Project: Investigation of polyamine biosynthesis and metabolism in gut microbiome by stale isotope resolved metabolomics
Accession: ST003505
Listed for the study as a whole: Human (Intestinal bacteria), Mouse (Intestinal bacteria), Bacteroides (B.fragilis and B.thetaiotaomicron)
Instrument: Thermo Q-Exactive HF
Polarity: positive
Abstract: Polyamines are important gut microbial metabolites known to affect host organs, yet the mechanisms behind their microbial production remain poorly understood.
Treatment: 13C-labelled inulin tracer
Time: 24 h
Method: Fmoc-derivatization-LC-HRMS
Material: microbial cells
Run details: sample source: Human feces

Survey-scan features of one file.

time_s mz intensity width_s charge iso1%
35 103.0756 4.7e5 8 - -
36 91.0394 2.2e6 8 1 4
36 121.0648 8.8e5 2 - -
36 148.9769 5.6e5 5 - -
36 108.0527 1.7e6 8 - -
36 130.9663 1.3e6 3 - -
36 129.1274 1.2e6 2 - -
36 120.0237 9.3e5 5 - -
36 301.0579 7.5e5 8 - -
36 159.0650 7.2e5 8 - -
36 137.0596 5.8e5 7 1 11
37 279.1587 2.9e6 8 1 17
37 85.0653 1.3e6 8 1 6
37 130.1226 6.9e5 3 - -
37 123.1169 6.3e5 4 1 15
37 145.1221 6.0e5 4 1 10
37 111.0806 5.8e5 8 1 10
37 179.0853 5.1e5 8 1 22
37 136.0214 1.9e6 3 - -
37 225.0426 6.4e5 8 - -
37 271.2627 5.6e5 8 - -
37 154.1306 5.2e5 8 - -
38 205.0857 1.4e6 8 - -
38 129.1274 1.2e6 2 1 11
38 391.2836 1.0e6 8 1 28
38 300.0602 1.0e6 8 - -
38 111.1170 7.4e5 8 - -
38 355.0693 5.7e5 8 - -
38 123.0441 6.7e5 8 - -
38 114.0915 2.5e6 8 - -
38 214.0893 1.1e6 8 1 13
38 137.1323 1.1e6 8 1 12
38 125.9862 8.6e5 1 - -
38 97.0652 8.2e5 8 1 10
38 145.1222 6.6e5 4 - -
38 88.0762 6.2e5 8 - -
39 371.1007 2.9e6 8 1 26
39 136.0214 2.1e6 4 1 7
39 139.1116 2.1e6 8 - -
39 115.1119 1.7e6 8 1 8
39 121.0649 1.2e6 5 - -
39 127.1118 1.1e6 4 1 10
39 121.1013 1.0e6 4 - -
39 95.0859 8.9e5 8 1 10
39 113.0963 7.8e5 8 - -
39 143.1065 6.7e5 8 - -
39 115.0755 5.9e5 8 - -
39 135.0803 5.7e5 7 1 16
39 143.1429 1.2e6 6 - -
39 87.0445 9.8e5 8 - -
39 109.1014 8.1e5 8 1 13
39 102.0916 7.6e5 8 1 10
39 149.9773 6.7e5 8 - -
39 125.0961 4.9e5 8 - -
39 130.1226 7.3e5 4 1 9
39 149.0960 5.5e5 7 - -
40 80.0500 1.6e6 8 - -
40 211.9839 7.9e5 3 - -
40 102.1280 6.3e5 10 1 9
41 125.9863 2.8e6 3 1 3
41 131.1623 2.9e6 7 - -
41 143.9967 8.0e5 4 - -
42 356.9088 2.3e6 4 - -
42 152.9469 8.3e5 3 - -
42 424.8961 2.9e6 4 1 7
42 492.8837 1.6e6 5 1 10
42 157.0834 7.2e5 15 - -
43 560.8709 1.3e6 4 1 10
43 628.8581 1.3e6 4 - -
43 185.1146 1.2e6 14 - -
43 764.8323 1.1e6 4 1 17
43 832.8196 8.1e5 4 1 14
43 900.8074 6.8e5 4 1 18
43 801.8350 4.9e5 3 - -
43 696.8452 1.4e6 4 1 13
43 968.7941 5.1e5 4 1 18
43 193.1198 5.6e5 12 - -
44 298.2429 5.8e5 10 - -
44 215.1250 7.1e5 12 - -
44 283.2240 2.0e6 12 - -
45 241.0678 1.8e6 11 - -
45 175.1092 8.4e5 11 1 10
45 341.2656 5.9e5 10 - -
45 165.0883 5.3e5 10 - -
45 141.0884 2.2e6 7 1 12
45 394.0825 1.4e6 11 - -
45 91.9866 5.8e5 2 - -
45 169.0833 5.7e5 11 - -
45 113.0574 1.5e6 11 1 4
45 167.1040 1.4e6 11 - -
45 237.1456 7.2e5 12 - -
45 239.1977 5.5e5 11 - -
45 608.8761 4.7e5 11 - -
46 226.9418 1.9e6 8 - -
46 976.8158 7.0e5 7 - -
46 997.4734 5.3e5 3 - -
46 160.9680 7.1e5 8 - -
46 144.0630 5.1e5 9 - -
46 952.1480 4.8e5 7 - -
46 600.8813 9.9e5 7 1 9
46 240.9665 6.7e5 8 - -
46 150.1123 5.2e5 2 - -
47 159.9672 1.9e6 9 - -
47 737.3577 1.6e6 7 2 47
47 236.0710 1.0e6 11 - -
47 941.8200 7.4e5 6 - -
47 100.7575 6.7e5 8 - -
47 96.0423 5.0e5 11 - -
47 108.3116 4.7e5 7 - -
47 302.1439 1.9e6 11 - -
47 941.3192 1.3e6 7 - -
47 446.8873 7.5e5 7 - -
48 242.9250 2.8e6 7 - -
48 321.0431 1.9e6 6 - -
48 500.9048 1.5e6 7 - -
48 975.3128 1.3e6 7 - -
48 139.0728 6.1e5 11 - -
48 568.8924 1.7e6 6 - -
48 839.3385 1.6e6 7 1 13
48 703.3637 1.5e6 7 - -
48 78.0952 1.4e6 8 - -
48 907.3257 1.3e6 7 - -
48 669.3705 1.2e6 6 2 55
48 395.0789 8.8e5 11 - -
48 635.3768 6.1e5 7 - -
48 514.8746 5.2e5 4 - -
48 284.2273 4.7e5 12 - -
48 771.3510 1.9e6 7 - -
48 85.6493 1.1e6 8 - -
49 907.8271 2.5e6 7 1 32
49 975.8145 1.8e6 7 - -
49 805.3449 1.7e6 7 - -
49 873.3316 1.4e6 8 2 58
49 93.2034 9.5e5 8 - -
49 378.8995 6.7e5 6 - -
49 997.8084 5.1e5 2 - -
49 136.0616 2.8e6 1 - -
49 118.0863 2.1e6 2 - -
49 136.0732 9.8e5 11 - -
49 104.1072 8.7e5 4 - -
49 140.0680 1.4e6 8 - -
49 156.0710 6.3e5 11 - -
50 297.2396 2.8e6 12 - -
50 193.1309 2.3e6 11 - -
50 413.2656 1.4e6 11 - -
50 107.0494 7.6e5 2 - -
50 273.1668 6.0e5 13 - -
50 150.1124 1.4e6 5 - -
50 161.0934 6.2e5 10 - -
51 146.1174 1.1e6 4 1 7
51 126.0526 8.1e5 4 - -
51 162.1123 6.5e5 6 - -
51 216.1204 1.7e6 4 1 12
51 192.1228 8.1e5 4 - -
52 194.1385 1.1e6 5 1 7
52 879.8635 5.1e5 3 - -
52 365.1049 1.8e6 8 - -
52 205.0680 1.7e6 8 1 7
52 214.1046 1.2e6 4 1 14
52 675.9014 8.6e5 3 - -
52 158.0437 7.3e5 4 1 15
52 447.9034 6.6e5 4 - -
52 743.8891 6.5e5 3 - -
52 174.0385 2.9e6 4 1 7
52 335.9649 1.7e6 3 - -
52 403.9524 1.4e6 3 1 12
52 471.9398 1.3e6 3 1 12
52 243.9413 1.2e6 3 - -
52 539.9273 1.1e6 3 1 14
52 216.9223 9.5e5 6 - -
52 607.9143 8.3e5 3 - -
52 189.0732 6.2e5 5 - -
52 146.0922 5.5e5 4 - -
52 811.8767 5.2e5 3 - -
52 196.0205 5.1e5 3 - -
52 196.9612 4.9e5 4 - -
53 199.9904 2.0e6 3 - -
53 158.1538 1.4e6 4 1 12
53 245.9958 8.5e5 3 - -
53 139.0500 5.8e5 5 - -
53 107.9670 5.7e5 4 - -
53 152.0566 3.0e6 5 1 8
53 235.1186 2.3e6 5 - -
53 257.1004 2.2e6 4 1 12
53 162.0135 1.5e6 3 - -
53 431.9473 1.2e6 2 1 9
53 499.9347 1.1e6 2 - -
53 174.0136 6.8e5 3 - -
53 567.9221 6.6e5 2 - -
54 363.9597 1.5e6 2 - -
54 185.1647 5.0e5 4 - -
54 159.9883 4.8e5 6 - -
54 208.1177 1.5e6 5 1 9
54 116.0527 1.5e6 3 - -
54 500.9687 8.6e5 2 - -
54 128.9508 6.6e5 5 - -
54 568.9561 5.6e5 2 - -
54 336.9989 5.2e5 2 - -
54 102.1280 1.9e6 6 1 8
54 432.9813 1.7e6 2 1 14
